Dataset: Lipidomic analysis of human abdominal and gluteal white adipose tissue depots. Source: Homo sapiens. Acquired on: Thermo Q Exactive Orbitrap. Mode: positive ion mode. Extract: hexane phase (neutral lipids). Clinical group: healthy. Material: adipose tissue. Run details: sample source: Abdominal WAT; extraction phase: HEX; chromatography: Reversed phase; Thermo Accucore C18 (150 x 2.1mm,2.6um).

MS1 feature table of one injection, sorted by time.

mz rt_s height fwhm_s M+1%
251.186 1271 7.4e5 31 -
272.259 1271 5.6e5 37 -
312.363 1271 5.3e5 39 -
552.412 1271 4.9e5 26 -
596.438 1271 4.8e5 29 -
297.243 1271 3.8e5 18 -
844.776 1274 9.0e5 10 -
663.456 1274 8.3e5 31 -
516.427 1274 7.2e5 31 -
876.496 1292 9.7e5 11 -
847.760 1295 9.0e5 76 -
861.778 1298 1.4e6 18 -
875.971 1298 1.4e6 16 -
605.550 1305 1.7e6 21 -
601.520 1305 1.6e6 16 59
851.609 1308 1.0e6 16 -
923.746 1308 6.9e5 11 -
851.583 1311 1.0e6 18 142
899.737 1313 5.1e5 34 -
818.769 1319 3.8e5 21 -
978.850 1321 1.6e6 21 61
940.833 1321 1.5e6 21 61
949.746 1321 8.0e5 26 80
526.433 1321 5.6e5 640 -
780.745 1324 1.5e6 16 52
845.701 1324 1.3e6 18 46
327.253 1324 3.6e5 37 -
959.804 1326 1.4e6 13 53
867.744 1326 9.4e5 13 74
552.412 1326 4.7e5 39 -
898.822 1329 5.2e5 26 -
809.744 1329 4.2e5 16 -
309.228 1329 3.6e5 37 -
923.733 1332 9.6e5 24 -
796.741 1332 7.8e5 42 65
313.274 1332 7.7e5 55 -
617.551 1332 5.8e5 21 -
269.212 1332 5.7e5 50 -
561.525 1332 5.3e5 21 -
570.459 1332 5.1e5 29 -
596.438 1332 5.0e5 266 -
640.465 1332 4.3e5 37 -
286.238 1332 3.7e5 39 -
314.269 1332 3.1e5 39 -
271.227 1332 2.3e5 29 -
933.789 1334 1.3e6 31 63
846.756 1334 1.2e6 39 -
813.733 1334 1.2e6 16 75
968.864 1334 1.0e6 24 72
791.752 1334 9.4e5 16 75
509.494 1334 9.0e5 26 -
1006.882 1334 8.6e5 26 71
821.743 1334 7.8e5 52 -
794.725 1334 7.2e5 29 58
508.386 1334 4.4e5 63 -
327.079 1334 4.3e5 24 -
327.009 1334 4.1e5 26 -
452.396 1334 3.3e5 34 -
284.295 1334 2.8e5 21 -
253.217 1334 2.4e5 16 -
283.264 1334 1.9e5 18 -
937.744 1337 1.4e6 13 42
537.525 1337 1.1e6 24 -
872.809 1337 9.5e5 18 -
841.731 1337 6.7e5 16 -
396.368 1337 3.3e5 24 -
593.546 1337 3.3e5 26 -
885.729 1339 1.3e6 16 60
865.876 1339 9.0e5 13 -
563.504 1339 8.2e5 16 -
311.222 1339 6.2e5 26 -
424.364 1339 5.1e5 26 -
482.407 1339 4.7e5 24 -
874.823 1339 4.6e5 10 -
584.526 1339 3.7e5 29 -
420.333 1339 3.6e5 29 -
639.577 1339 3.5e5 23 -
600.468 1339 2.9e5 21 -
403.233 1339 2.7e5 10 -
255.232 1339 2.6e5 16 -
820.777 1342 1.4e6 16 80
313.144 1342 5.3e5 18 -
362.226 1342 2.8e5 26 -
970.881 1345 1.0e6 18 94
538.529 1345 4.5e5 18 -
279.160 1345 4.2e5 37 -
664.458 1345 3.8e5 26 -
636.556 1345 3.3e5 31 -
251.047 1345 3.1e5 24 -
300.290 1345 2.9e5 16 -
419.248 1345 2.8e5 34 -
408.370 1345 2.6e5 24 -
313.238 1345 2.6e5 31 -
510.498 1345 2.5e5 18 -
392.288 1347 7.3e5 34 -
371.316 1347 4.5e5 37 -
355.285 1347 4.3e5 47 -
451.231 1347 2.5e5 26 -
848.808 1350 1.2e6 10 77
488.396 1350 4.9e5 47 -
368.426 1350 3.4e5 37 -
341.305 1350 3.2e5 26 -
327.382 1350 2.6e5 24 -
976.886 1353 9.8e5 21 -
1008.893 1353 9.8e5 18 -
607.561 1358 1.3e6 42 -
905.033 1360 1.1e6 16 -
684.491 1360 3.2e5 34 -
605.483 1363 5.1e5 21 -
835.756 1374 3.5e5 16 -
879.658 1376 1.3e6 13 -
839.750 1376 6.6e5 21 -
341.305 1376 5.1e5 21 -
589.556 1379 9.0e5 24 43
950.873 1379 5.4e5 16 94
575.504 1382 6.3e5 37 -
942.849 1382 4.9e5 21 -
608.571 1382 4.0e5 10 -
865.766 1382 3.9e5 18 -
368.426 1382 3.7e5 24 -
1008.896 1384 1.2e6 31 -
845.800 1387 8.6e5 16 -
795.728 1387 4.7e5 31 -
523.474 1387 4.6e5 24 -
684.490 1387 3.3e5 74 -
853.738 1389 1.6e6 10 -
846.801 1389 8.7e5 16 -
939.775 1389 5.9e5 24 -
1126.995 1389 5.8e5 26 71
883.839 1389 4.7e5 24 -
844.739 1389 2.8e5 21 -
941.728 1389 2.8e5 10 -
896.777 1392 9.2e5 21 -
895.773 1392 8.8e5 16 -
991.791 1392 6.9e5 10 60
915.716 1392 5.4e5 13 -
619.567 1392 5.1e5 21 61
813.733 1392 5.0e5 16 -
942.736 1392 4.9e5 18 -
993.733 1392 4.1e5 16 -
890.783 1392 4.0e5 34 90
826.778 1392 3.9e5 26 -
586.542 1392 3.1e5 585 -
314.277 1392 2.2e5 50 -
778.656 1392 1.9e5 18 -
724.609 1392 1.8e5 18 -
874.824 1395 1.4e6 13 72
820.740 1395 1.3e6 372 66
591.572 1395 1.2e6 18 37
980.864 1395 1.0e6 10 82
1009.898 1395 8.1e5 31 -
565.520 1395 5.9e5 16 -
1153.012 1395 5.8e5 24 93
549.489 1395 5.2e5 24 -
866.905 1395 4.7e5 10 -
943.852 1395 4.0e5 18 -
998.910 1395 3.3e5 16 -
291.254 1395 3.2e5 31 -
611.546 1395 2.3e5 258 -
489.399 1395 2.3e5 588 -
518.370 1395 1.9e5 50 -
950.826 1397 5.4e5 10 -
887.747 1397 3.9e5 32 -
464.359 1397 3.4e5 63 -
834.756 1397 2.3e5 37 -
917.796 1397 2.3e5 13 -
980.813 1400 8.1e5 16 43
593.551 1400 8.1e5 18 62
1031.823 1400 7.8e5 16 75
339.290 1400 6.7e5 690 33
949.819 1400 5.1e5 26 -
955.748 1400 3.7e5 10 -
961.815 1400 3.3e5 10 73
823.796 1400 2.8e5 13 -
600.469 1400 2.6e5 55 -
453.326 1400 2.3e5 47 -
350.327 1400 2.1e5 572 -
585.529 1400 1.9e5 55 -
336.311 1400 1.7e5 31 -
311.258 1400 1.6e5 21 -
965.777 1402 1.7e6 13 64
361.222 1402 1.6e6 189 -
869.758 1402 1.5e6 13 67
915.859 1402 1.2e6 13 -
591.536 1402 1.2e6 13 41
893.910 1402 9.7e5 10 -
796.740 1402 6.2e5 295 -
659.598 1402 4.8e5 16 44
818.725 1402 3.9e5 306 -
498.902 1402 2.7e5 29 -
584.475 1402 2.3e5 26 -
764.641 1402 2.1e5 77 -
1015.869 1402 2.1e5 10 -
772.543 1402 2.0e5 13 -
294.939 1402 1.9e5 18 -
846.756 1405 1.4e6 359 -
881.759 1405 1.0e6 42 62
565.556 1405 1.0e6 21 44
638.573 1405 8.4e5 659 -
966.884 1405 3.4e5 11 -
